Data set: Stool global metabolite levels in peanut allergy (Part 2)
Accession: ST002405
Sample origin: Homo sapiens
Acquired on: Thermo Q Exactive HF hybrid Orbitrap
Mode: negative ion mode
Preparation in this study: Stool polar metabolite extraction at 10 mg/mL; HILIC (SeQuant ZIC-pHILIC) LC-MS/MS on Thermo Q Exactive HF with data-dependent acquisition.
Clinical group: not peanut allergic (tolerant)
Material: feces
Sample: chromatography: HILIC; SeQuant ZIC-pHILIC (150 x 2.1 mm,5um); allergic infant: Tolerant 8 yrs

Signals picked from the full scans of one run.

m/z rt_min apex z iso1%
308.1252 6.37 7.7e4 - -
359.1935 6.37 5.7e4 - -
171.1384 6.37 5.2e4 - -
154.0503 6.37 5.0e4 - -
149.0888 6.37 4.6e4 - -
114.0552 6.37 4.5e4 - -
202.1079 6.39 2.4e5 - -
198.0767 6.39 2.2e5 - -
209.0816 6.39 1.4e5 - -
183.0662 6.39 1.0e5 - -
158.0899 6.39 7.5e4 - -
359.2077 6.39 5.7e4 - -
217.1081 6.39 5.2e4 - -
74.9897 6.39 4.8e4 - -
259.1491 6.39 4.7e4 - -
100.9847 6.41 2.2e5 - -
121.0289 6.41 1.2e5 - -
163.0611 6.41 9.8e4 - -
122.0241 6.41 6.3e4 - -
142.0808 6.41 5.5e4 - -
210.0879 6.41 5.5e4 - -
224.0927 6.41 4.5e4 - -
125.0351 6.44 1.5e5 - -
163.0606 6.44 1.4e5 - -
345.1778 6.44 7.7e4 - -
125.0003 6.44 7.4e4 - -
210.0767 6.44 6.9e4 - -
273.0883 6.44 6.8e4 - -
166.0504 6.44 6.6e4 - -
170.0454 6.44 6.3e4 - -
222.0697 6.44 5.6e4 - -
209.0928 6.44 4.5e4 - -
313.1409 6.44 4.4e4 - -
197.0563 6.46 2.2e5 - -
233.0664 6.46 1.3e5 - -
271.0824 6.46 8.5e4 1 18
206.1030 6.46 6.9e4 - -
235.0817 6.46 6.6e4 - -
282.0441 6.46 5.0e4 - -
421.2598 6.46 4.6e4 - -
371.2666 6.46 4.4e4 - -
134.0466 6.48 3.2e5 - -
181.0051 6.48 2.0e5 - -
315.1451 6.48 9.4e4 - -
116.0710 6.48 7.7e4 - -
144.0295 6.48 5.1e4 - -
74.9895 6.48 4.5e4 - -
210.0403 6.48 4.3e4 - -
244.1301 6.50 2.4e5 1 6
215.1284 6.50 1.9e5 - -
141.0551 6.50 1.8e5 - -
207.0872 6.50 1.5e5 - -
240.0876 6.50 1.4e5 - -
229.0979 6.50 1.1e5 - -
115.0757 6.50 1.0e5 - -
256.0824 6.50 1.0e5 - -
247.0392 6.50 9.8e4 - -
88.0394 6.50 9.1e4 - -
179.1003 6.50 6.9e4 - -
183.0767 6.50 6.9e4 - -
188.0928 6.50 6.4e4 - -
273.1707 6.50 6.4e4 - -
156.0299 6.50 6.3e4 - -
282.1111 6.50 6.1e4 - -
145.0499 6.50 5.3e4 - -
107.0598 6.53 1.6e5 - -
87.0297 6.53 1.0e5 - -
235.0719 6.53 8.5e4 - -
151.0826 6.53 6.3e4 - -
276.0512 6.53 5.8e4 - -
459.2250 6.53 5.8e4 - -
367.2128 6.53 5.7e4 - -
294.1096 6.53 5.4e4 - -
225.0515 6.53 5.0e4 - -
234.1691 6.53 4.5e4 - -
171.0659 6.53 4.4e4 - -
215.0559 6.55 2.4e5 1 13
156.0409 6.55 2.2e5 - -
82.9530 6.55 1.9e5 - -
210.1256 6.55 1.2e5 - -
166.0506 6.55 1.0e5 - -
389.1245 6.55 9.9e4 1 36
136.0810 6.55 8.3e4 - -
164.5490 6.55 7.9e4 - -
229.1084 6.55 5.7e4 - -
151.0392 6.55 5.5e4 - -
225.1130 6.55 5.3e4 - -
135.0444 6.58 3.2e5 - -
163.0396 6.58 1.8e5 - -
250.1044 6.58 8.6e4 - -
183.0773 6.58 7.1e4 - -
144.0297 6.58 7.0e4 - -
112.0396 6.58 6.6e4 - -
114.9355 6.58 5.6e4 - -
252.0876 6.58 5.5e4 - -
84.9500 6.58 5.5e4 - -
206.1231 6.58 4.4e4 - -
173.0451 6.61 1.9e5 - -
208.0612 6.61 1.8e5 - -
251.0785 6.61 1.8e5 1 12
